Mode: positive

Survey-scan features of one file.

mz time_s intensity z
520.503 845 4.1e0 -
622.625 845 3.0e0 -
526.435 845 1.2e1 -
117.961 846 1.0e1 -
313.908 846 9.1e0 -
465.382 846 6.0e0 -
145.959 846 2.6e1 -
241.886 846 1.7e1 -
335.161 846 1.0e1 -
487.367 846 8.1e0 -
285.914 846 5.1e0 -
141.959 848 2.7e1 -
138.982 848 1.3e1 -
101.011 848 1.1e1 -
137.972 848 9.1e0 -
284.922 848 2.6e1 -
156.997 848 9.2e0 -
746.601 849 1.1e1 -
352.324 849 8.1e0 -
108.025 849 7.1e0 -
100.015 849 1.8e1 -
522.515 849 4.1e0 -
101.508 850 1.3e1 -
505.265 851 2.4e1 -
142.993 851 1.8e1 -
101.511 851 1.3e1 -
311.262 851 3.5e1 -
483.270 852 1.2e1 -
337.262 852 6.1e0 -
112.969 852 5.1e0 -
245.893 853 2.0e1 -
531.407 853 1.2e1 -
466.269 853 2.8e1 -
115.967 853 2.4e1 -
538.541 853 7.1e0 -
100.956 853 6.1e0 -
161.981 853 6.1e0 -
223.992 854 2.2e1 -
658.514 854 1.2e1 -
167.989 854 7.1e0 -
355.300 854 5.2e0 -
246.891 854 5.2e0 -
478.456 854 5.1e0 -
160.985 854 4.1e0 -
182.970 854 3.6e1 -
506.260 854 6.1e0 -
270.101 855 3.2e1 -
138.977 855 1.2e1 -
311.266 856 3.1e1 -
478.444 856 7.1e0 -
178.991 856 6.1e0 -
505.273 856 2.5e1 -
101.074 856 1.9e1 -
448.261 857 2.6e1 -
256.918 857 1.2e1 -
114.016 857 1.1e1 -
154.977 857 7.8e0 -
539.204 858 3.3e1 -
510.452 858 1.3e1 -
483.282 858 1.1e1 -
284.915 858 2.6e1 -
223.990 858 2.6e1 -
145.957 858 1.9e1 -
101.014 858 1.0e1 -
246.883 858 5.1e0 -
114.019 859 9.1e0 -
137.963 859 7.2e0 -
312.267 859 5.1e0 -
113.020 859 3.0e1 -
165.992 859 1.6e1 -
186.987 860 3.4e1 -
466.277 860 3.1e1 -
541.192 860 1.9e1 -
158.964 860 1.8e1 -
520.493 860 4.1e0 -
141.990 861 3.8e1 -
145.960 861 2.1e1 -
290.609 861 8.1e0 -
580.598 861 5.1e0 -
154.970 862 9.1e0 -
101.074 862 2.7e1 -
165.988 862 1.5e1 -
576.410 862 3.0e0 -
100.015 863 2.8e1 -
102.132 863 1.1e1 -
182.969 864 3.3e1 -
245.888 864 2.2e1 -
467.292 864 1.0e1 -
165.993 864 1.9e1 -
110.019 864 1.5e1 -
454.446 864 9.1e0 -
337.294 864 3.0e0 -
270.101 865 2.2e1 -
161.984 865 7.1e0 -
256.923 865 1.3e1 -
536.526 865 6.1e0 -
636.668 866 6.8e0 -
186.984 866 3.1e1 -
284.919 866 2.4e1 -
507.291 866 1.4e1 -
